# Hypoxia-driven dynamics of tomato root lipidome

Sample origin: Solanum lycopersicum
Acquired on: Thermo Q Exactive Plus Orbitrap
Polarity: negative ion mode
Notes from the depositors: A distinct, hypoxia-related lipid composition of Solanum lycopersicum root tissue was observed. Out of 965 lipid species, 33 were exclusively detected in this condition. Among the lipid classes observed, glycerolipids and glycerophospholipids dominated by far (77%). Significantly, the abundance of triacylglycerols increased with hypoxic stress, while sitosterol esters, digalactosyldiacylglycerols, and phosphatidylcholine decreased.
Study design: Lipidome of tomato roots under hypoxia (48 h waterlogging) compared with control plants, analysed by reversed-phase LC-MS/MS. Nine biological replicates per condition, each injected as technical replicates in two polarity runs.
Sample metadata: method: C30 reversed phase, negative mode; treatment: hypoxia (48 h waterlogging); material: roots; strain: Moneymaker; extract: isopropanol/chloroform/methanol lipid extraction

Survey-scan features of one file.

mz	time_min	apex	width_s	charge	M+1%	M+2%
329.1971	1.12	2.6e5	11	-	-	-
438.2131	1.12	2.1e5	11	-	-	-
471.2238	1.12	2.0e5	11	-	-	-
551.1801	1.12	1.9e5	6	-	-	-
337.1281	1.12	1.5e5	11	-	-	-
909.0491	1.12	1.5e5	18	-	-	-
298.1742	1.12	1.4e5	11	-	-	-
165.9781	1.12	9.7e4	14	-	-	-
268.1557	1.15	5.4e5	6	-	-	-
152.0706	1.15	5.0e5	6	-	-	-
314.1611	1.15	3.8e5	8	-	-	-
319.1766	1.15	2.8e5	8	-	-	-
340.2131	1.15	2.7e5	11	-	-	-
495.2870	1.15	2.6e5	11	-	-	-
318.1923	1.15	2.4e5	6	-	-	-
213.1492	1.15	2.3e5	13	-	-	-
209.1542	1.15	2.0e5	10	-	-	-
954.0331	1.15	1.4e5	10	-	-	-
313.2022	1.15	1.3e5	14	-	-	-
423.1642	1.15	1.3e5	11	-	-	-
527.2863	1.15	1.0e5	6	-	-	-
399.2025	1.18	5.1e5	10	-	-	-
435.2237	1.18	4.9e5	6	-	-	-
257.1758	1.18	4.9e5	10	-	-	-
393.1019	1.18	4.4e5	6	-	-	-
325.1660	1.18	4.3e5	16	-	-	-
231.1600	1.18	3.4e5	14	-	-	-
577.3386	1.18	3.1e5	5	-	-	-
211.1335	1.18	2.8e5	19	-	-	-
279.1604	1.18	2.7e5	13	-	-	-
395.2440	1.18	2.6e5	6	-	-	-
392.0935	1.18	2.5e5	10	-	-	-
283.1917	1.18	2.3e5	10	-	-	-
215.1649	1.18	2.1e5	26	-	-	-
281.1759	1.18	2.1e5	16	-	-	-
305.1761	1.18	1.8e5	13	-	-	-
245.1757	1.18	1.6e5	11	-	-	-
235.1337	1.18	1.6e5	8	-	-	-
699.3351	1.18	1.6e5	10	-	-	-
345.1827	1.18	1.4e5	10	-	-	-
535.3279	1.18	1.4e5	6	-	-	-
297.2072	1.18	1.3e5	10	-	-	-
385.2229	1.18	1.2e5	10	-	-	-
291.1603	1.18	1.1e5	14	-	-	-
239.0598	1.18	7.4e4	11	-	-	-
357.2285	1.20	5.4e5	6	1	15	-
194.0816	1.20	4.7e5	10	-	-	-
201.1490	1.20	4.5e5	8	-	-	-
271.1917	1.20	2.8e5	10	-	-	-
207.1386	1.20	2.4e5	17	-	-	-
313.2388	1.20	2.3e5	11	-	-	-
225.1492	1.20	2.3e5	16	-	-	-
242.0821	1.20	2.3e5	6	-	-	-
397.1482	1.20	1.9e5	14	-	-	-
367.0856	1.20	1.6e5	10	-	-	-
296.1506	1.20	1.5e5	10	-	-	-
341.2335	1.20	1.4e5	8	-	-	-
361.1330	1.20	1.4e5	5	-	-	-
337.2026	1.20	1.0e5	13	-	-	-
227.1650	1.20	9.0e4	10	-	-	-
189.0074	1.20	6.7e4	45	-	-	-
179.0980	1.23	3.9e5	5	-	-	-
249.1495	1.23	3.4e5	16	1	15	-
382.2389	1.23	2.4e5	6	-	-	-
539.3124	1.23	2.3e5	5	-	-	-
473.2907	1.23	2.0e5	6	-	-	-
463.2706	1.23	1.7e5	6	-	-	-
483.2754	1.23	1.6e5	11	-	-	-
154.0625	1.23	1.4e5	8	-	-	-
239.1651	1.23	1.2e5	29	-	-	-
410.1405	1.23	1.1e5	14	-	-	-
419.2442	1.23	9.2e4	6	-	-	-
278.0253	1.26	5.3e5	18	-	-	-
134.8934	1.26	4.6e5	10	-	-	-
100.9245	1.26	3.8e5	16	-	-	-
381.1532	1.26	2.5e5	14	-	-	-
352.9928	1.26	1.5e5	8	-	-	-
412.0835	1.26	1.5e5	13	-	-	-
215.0840	1.26	1.4e5	16	-	-	-
349.9936	1.26	1.1e5	16	-	-	-
581.1462	1.28	3.3e5	8	-	-	-
369.1532	1.28	1.8e5	19	-	-	-
236.0825	1.28	9.1e4	11	-	-	-
457.1487	1.28	8.5e4	21	-	-	-
232.0436	1.28	6.6e4	19	-	-	-
579.1300	1.31	5.6e5	10	1	34	-
146.9224	1.31	4.9e5	26	-	-	-
454.1302	1.31	2.7e5	26	-	-	-
355.2129	1.31	2.7e5	37	-	-	-
239.0671	1.31	2.0e5	26	-	-	-
489.3225	1.31	1.2e5	16	-	-	-
253.1809	1.31	8.8e4	21	-	-	-
426.1381	1.31	6.7e4	6	-	-	-
456.1463	1.34	1.4e5	19	-	-	-
179.1835	1.34	9.6e4	11	-	-	-
554.1698	1.36	4.9e5	10	-	-	-
269.1760	1.36	2.7e5	24	1	17	-
334.1660	1.36	2.2e5	29	1	28	-
262.0304	1.36	1.2e5	16	-	-	-
661.3258	1.36	1.1e5	22	-	-	-
660.3429	1.36	9.9e4	19	-	-	-
464.1505	1.39	1.3e5	6	-	-	-
179.0277	1.39	1.3e5	14	-	-	-
371.2442	1.39	6.1e4	37	-	-	-
293.1010	1.42	1.6e5	16	-	-	-
294.2157	1.42	8.5e4	13	-	-	-
438.1354	1.42	6.5e4	24	-	-	-
157.1224	1.44	8.3e4	18	-	-	-
219.1751	1.44	6.0e4	30	-	-	-
455.1329	1.47	8.1e4	18	-	-	-
112.9884	1.50	1.4e5	107	-	-	-
721.3661	1.50	8.4e4	11	-	-	-
431.1479	1.50	7.3e4	29	-	-	-
423.2005	1.50	6.5e4	16	-	-	-
172.0970	1.50	6.5e4	90	-	-	-
268.1475	1.50	6.2e4	6	-	-	-
170.8324	1.52	1.6e5	14	-	-	-
258.0570	1.52	1.5e5	16	-	-	-
168.8353	1.52	1.2e5	11	-	-	-
409.1326	1.52	1.1e5	29	-	-	-
116.0340	1.52	1.0e5	35	-	-	-
265.1202	1.52	9.6e4	13	-	-	-
396.0883	1.52	9.3e4	14	-	-	-
115.9610	1.52	7.4e4	18	-	-	-
115.8793	1.52	7.1e4	10	-	-	-
350.0466	1.52	6.4e4	16	-	-	-
163.8964	1.55	2.0e5	13	-	-	-
286.0516	1.55	1.9e5	8	-	-	-
172.8293	1.55	9.5e4	10	-	-	-
112.9977	1.55	9.0e4	26	-	-	-
465.2647	1.55	7.0e4	21	-	-	-
323.2230	1.55	6.6e4	27	-	-	-
226.9781	1.58	2.0e5	18	-	-	-
347.0598	1.58	1.8e5	10	-	-	-
287.0023	1.58	1.7e5	6	-	-	-
197.8073	1.58	1.4e5	8	-	-	-
309.1193	1.58	9.7e4	22	-	-	-
337.1507	1.58	9.5e4	24	-	-	-
281.0768	1.58	9.0e4	30	-	-	-
215.0921	1.58	8.8e4	14	-	-	-
130.0497	1.58	8.7e4	19	-	-	-
152.0342	1.58	8.6e4	42	-	-	-
195.8103	1.58	8.4e4	10	-	-	-
155.0703	1.58	7.6e4	16	-	-	-
332.9923	1.58	7.4e4	11	-	-	-
169.0497	1.58	7.2e4	38	-	-	-
293.8699	1.58	7.2e4	14	-	-	-
174.9255	1.58	7.0e4	18	-	-	-
165.8936	1.58	6.4e4	11	-	-	-
247.1186	1.58	6.3e4	13	-	-	-
137.8907	1.58	6.1e4	34	-	-	-
319.0284	1.58	6.0e4	11	-	-	-
539.3125	1.60	1.2e5	16	-	-	-
430.1638	1.60	1.1e5	14	-	-	-
112.9445	1.60	1.0e5	74	-	-	-
436.1196	1.60	8.1e4	19	-	-	-
346.0727	1.60	7.8e4	18	-	-	-
201.0762	1.60	7.5e4	27	-	-	-
171.9460	1.60	6.3e4	16	-	-	-
421.2269	1.63	3.3e5	16	1	24	-
481.2022	1.63	9.4e4	27	-	-	-
353.2006	1.66	6.1e5	11	1	22	-
130.9278	1.66	3.2e5	29	-	-	-
365.2335	1.66	1.4e5	34	-	-	-
267.1968	1.66	1.3e5	21	-	-	-
151.9879	1.66	1.3e5	59	-	-	-
316.2002	1.66	6.3e4	22	-	-	-
148.9379	1.68	1.2e5	90	-	-	-
198.9215	1.68	8.8e4	82	-	-	-
314.0859	1.68	7.0e4	13	-	-	-
220.8771	1.68	6.0e4	27	-	-	-
235.9259	1.71	4.7e5	46	-	-	-
201.1127	1.71	3.4e5	11	-	-	-
180.9726	1.71	2.9e5	62	-	-	-
148.9177	1.71	2.8e5	494	-	-	-
206.9722	1.71	2.2e5	46	-	-	-
315.2542	1.71	1.6e5	27	-	-	-
331.1919	1.71	1.6e5	27	-	-	-
351.2213	1.71	1.5e5	10	-	-	-
154.9732	1.71	1.1e5	45	-	-	-
415.3180	1.71	9.0e4	26	-	-	-
141.0182	1.71	8.8e4	42	-	-	-
405.2132	1.71	8.0e4	21	-	-	-
507.2731	1.71	7.4e4	8	-	-	-
419.1533	1.71	7.3e4	11	-	-	-
207.9307	1.71	6.7e4	26	-	-	-
147.0288	1.71	6.0e4	30	-	-	-
397.2266	1.74	3.5e5	10	1	16	-
562.3152	1.74	3.2e5	27	1	31	-
229.1807	1.74	1.7e5	27	-	-	-
277.1446	1.74	1.6e5	14	-	-	-
343.8525	1.74	1.2e5	30	-	-	-
383.2232	1.74	1.1e5	27	-	-	-
335.1501	1.74	1.0e5	16	-	-	-
475.2665	1.74	1.0e5	27	-	-	-
380.0935	1.74	9.8e4	21	-	-	-
158.9813	1.74	9.3e4	11	-	-	-
292.2028	1.74	8.3e4	24	-	-	-
699.3354	1.74	7.9e4	18	-	-	-
171.1382	1.74	7.1e4	22	-	-	-
